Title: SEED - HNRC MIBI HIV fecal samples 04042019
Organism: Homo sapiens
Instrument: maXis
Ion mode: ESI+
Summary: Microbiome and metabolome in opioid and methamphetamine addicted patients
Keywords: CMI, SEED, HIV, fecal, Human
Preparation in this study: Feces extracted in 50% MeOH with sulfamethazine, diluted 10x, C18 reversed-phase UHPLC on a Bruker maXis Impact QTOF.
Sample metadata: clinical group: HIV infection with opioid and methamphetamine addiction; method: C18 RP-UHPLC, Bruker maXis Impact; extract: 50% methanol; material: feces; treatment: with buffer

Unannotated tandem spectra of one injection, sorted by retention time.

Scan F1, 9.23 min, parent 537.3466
80.9479,0.02
142.0295,0.02
184.8835,0.02
199.0975,0.02
242.8513,0.02
244.8425,0.02
281.2963,0.03
282.2831,0.11
283.2858,0.03
299.3059,0.03
537.3467,1.00

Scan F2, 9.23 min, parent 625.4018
477.9951,0.05
540.0115,0.12
622.0357,1.00
623.0380,0.25
625.3990,0.09

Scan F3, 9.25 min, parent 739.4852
164.9222,0.03
249.1824,0.02
306.2875,0.02
401.3091,0.01
433.2367,0.02
658.4199,0.02
736.5547,0.02
739.4861,1.00

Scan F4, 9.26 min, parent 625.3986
477.9950,0.05
540.0123,0.14
622.0356,1.00
623.0396,0.26
625.3986,0.10

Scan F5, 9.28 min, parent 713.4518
262.2516,0.04
306.2830,0.09
427.3184,0.06
710.1782,0.14
711.1749,0.15
711.5144,0.03
713.4540,1.00

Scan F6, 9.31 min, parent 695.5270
164.9251,0.07
242.8522,0.05
308.3121,0.04
321.2466,0.23
322.2526,0.08
395.2608,0.12
396.2636,0.06
524.5096,0.08
525.5098,0.06
558.5331,0.05
609.3833,0.05
693.5156,0.24
695.5294,1.00

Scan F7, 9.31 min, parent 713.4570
184.8891,0.05
306.2803,0.06
427.3228,0.03
536.5172,0.04
677.4791,0.03
710.1767,0.15
711.1818,0.20
713.4519,1.00

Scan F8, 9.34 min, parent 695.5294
184.8895,0.01
321.2434,0.03
337.2421,0.02
395.2573,0.04
524.4992,0.02
525.5172,0.01
609.3493,0.01
609.3893,0.02
625.3937,0.01
693.5295,0.02
695.5300,1.00

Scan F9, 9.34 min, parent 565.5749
80.9490,0.04
242.8485,0.05
281.2993,0.13
282.2834,0.88
283.2838,0.23
284.8138,0.05
299.3087,0.32
300.3124,0.07
309.3301,0.16
310.3145,1.00
311.3159,0.25
327.3394,0.22
328.3456,0.10
565.5765,0.10

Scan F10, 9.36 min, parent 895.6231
227.2059,0.02
228.2078,0.02
892.6898,0.01
893.6696,0.01
895.6229,1.00

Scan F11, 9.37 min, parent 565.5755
281.2981,0.18
282.2823,0.91
283.2845,0.19
299.3059,0.17
300.3114,0.06
309.3318,0.14
310.3138,1.00
311.3152,0.17
327.3391,0.19
565.5688,0.06

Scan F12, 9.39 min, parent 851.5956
227.2027,0.03
228.2095,0.01
283.0185,0.01
848.5687,0.01
849.5801,0.01
851.5949,1.00

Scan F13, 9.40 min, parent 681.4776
242.8474,0.02
280.2687,0.03
355.0782,0.02
536.5496,0.06
537.5513,0.29
538.5477,0.14
539.5414,0.06
623.4102,0.07
624.4105,0.03
644.4377,0.03
664.6383,0.02
678.4996,0.03
679.4810,0.02
679.5707,0.03
681.4792,1.00

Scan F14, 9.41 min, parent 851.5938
227.2007,0.02
228.2064,0.03
283.0236,0.01
587.5539,0.01
588.5468,0.02
623.4070,0.01
848.5684,0.02
851.5956,1.00

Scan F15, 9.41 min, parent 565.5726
281.2979,0.19
282.2820,0.99
283.2837,0.15
299.3086,0.30
300.3126,0.07
309.3277,0.14
310.3133,1.00
311.3157,0.20
327.3396,0.19
328.3451,0.07
565.5737,0.08

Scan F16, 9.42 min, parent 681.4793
142.9418,0.07
262.2629,0.07
361.2399,0.05
536.5429,0.07
537.5513,0.78
538.5318,0.36
539.5338,0.08
623.4131,0.12
625.4200,0.05
664.6461,0.06
679.4582,0.10
679.5097,0.05
679.5511,0.10
681.4794,1.00

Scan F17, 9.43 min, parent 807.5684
227.2017,0.02
228.2050,0.02
807.5677,1.00

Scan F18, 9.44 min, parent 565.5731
281.2976,0.20
282.2824,0.88
283.2862,0.21
299.3090,0.21
300.3152,0.05
309.3304,0.14
310.3134,1.00
311.3157,0.18
327.3411,0.20
328.3431,0.05
565.5740,0.09

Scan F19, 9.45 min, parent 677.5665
201.1652,0.04
221.1546,0.05
247.1712,0.05
247.2413,0.04
261.1845,0.05
283.2642,0.07
339.2679,0.06
357.2831,0.88
358.2838,0.20
359.2919,0.07
536.5460,1.00
537.5502,0.45
538.5270,0.12
539.5369,0.07
674.5043,0.04

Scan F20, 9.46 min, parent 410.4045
210.2236,0.17
228.2338,1.00
229.2389,0.13

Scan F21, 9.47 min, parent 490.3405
80.9493,0.02
208.0444,0.20
209.0513,0.04
381.2033,0.01
472.3268,0.02
473.3271,0.02
490.3412,1.00

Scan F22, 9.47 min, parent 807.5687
227.2023,0.02
228.2044,0.01
803.8904,0.01
805.5449,0.02
807.5664,1.00

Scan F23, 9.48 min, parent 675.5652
135.1178,0.05
175.1483,0.05
265.2548,0.05
299.2600,0.09
300.2672,0.06
338.2664,0.04
339.2762,0.06
356.2657,0.05
357.2824,0.53
358.2843,0.16
536.5473,1.00
537.5483,0.39
538.5276,0.10
673.4955,0.04

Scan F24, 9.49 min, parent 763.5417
227.2047,0.01
228.2049,0.01
763.5417,1.00

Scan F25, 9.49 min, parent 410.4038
210.2229,0.16
228.2340,1.00
229.2368,0.19

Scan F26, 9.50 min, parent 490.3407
80.9482,0.04
184.8896,0.03
208.0449,0.11
209.0513,0.04
215.0908,0.03
490.3398,1.00

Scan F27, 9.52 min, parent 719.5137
227.2036,0.01
264.2730,0.03
265.2759,0.01
282.2811,0.01
506.5015,0.01
518.4984,0.01
536.5037,0.01
719.5153,1.00

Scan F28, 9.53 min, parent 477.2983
91.0534,0.05
184.8915,0.09
253.0448,1.00
254.0457,0.15
271.0559,0.09
309.1062,0.72
310.1104,0.18
361.2422,0.05
365.1683,0.29
366.1729,0.12
474.3492,0.05
477.2915,0.07

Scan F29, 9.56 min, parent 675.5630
135.1175,0.06
149.1335,0.06
161.1333,0.05
163.1489,0.06
175.1491,0.05
215.1797,0.06
221.1566,0.05
247.1721,0.04
247.2445,0.05
261.1883,0.06
265.2543,0.10
275.2034,0.04
283.2658,0.12
311.2766,0.04
321.2598,0.04
339.2727,0.12
357.2824,1.00
358.2852,0.31
536.5461,0.14
537.5511,0.04

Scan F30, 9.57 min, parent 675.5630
135.1178,0.06
149.1330,0.04
161.1334,0.05
163.1484,0.05
175.1498,0.04
201.1650,0.04
215.1824,0.06
221.1542,0.05
247.1719,0.06
247.2445,0.05
261.1863,0.07
265.2545,0.10
275.2032,0.05
283.2655,0.11
311.2759,0.04
321.2601,0.05
339.2712,0.12
357.2821,1.00
358.2852,0.28
536.5468,0.08
